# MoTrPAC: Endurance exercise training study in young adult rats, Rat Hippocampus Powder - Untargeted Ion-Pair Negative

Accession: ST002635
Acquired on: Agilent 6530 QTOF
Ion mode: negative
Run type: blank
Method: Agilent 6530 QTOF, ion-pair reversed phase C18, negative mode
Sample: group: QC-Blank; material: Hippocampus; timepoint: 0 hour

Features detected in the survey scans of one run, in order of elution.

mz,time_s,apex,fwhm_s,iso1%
751.010,727,1.1e3,4,-
674.955,727,9.7e2,6,-
720.983,727,8.4e2,10,-
713.965,727,7.8e2,10,-
710.995,727,7.7e2,7,-
565.004,727,7.4e2,5,-
621.003,728,2.0e3,9,-
662.991,728,1.8e3,9,-
705.978,728,1.7e3,4,-
671.981,728,1.6e3,9,-
541.975,728,1.5e3,8,-
747.966,728,1.4e3,3,-
222.952,728,1.4e3,15,-
550.964,728,1.3e3,8,-
583.961,728,1.2e3,8,-
638.978,728,1.2e3,21,-
704.989,728,1.0e3,5,-
631.964,728,9.9e2,7,-
480.924,728,8.8e2,6,-
668.940,728,7.9e2,8,-
753.985,728,7.7e2,11,-
683.934,728,7.5e2,13,-
665.964,729,1.8e3,5,-
589.977,729,1.7e3,20,53
623.976,729,1.4e3,8,-
468.962,729,1.4e3,11,-
501.958,729,1.4e3,8,-
703.005,729,1.3e3,8,-
586.935,729,1.2e3,6,-
416.982,729,9.7e2,6,-
308.998,729,8.9e2,12,-
625.951,729,8.1e2,9,-
474.973,730,1.5e3,12,-
301.982,730,1.4e3,7,-
459.969,730,1.4e3,8,-
380.940,730,1.1e3,5,-
428.947,730,9.6e2,16,-
559.952,730,9.1e2,12,-
1051.945,730,8.1e2,8,-
243.900,731,1.6e3,18,-
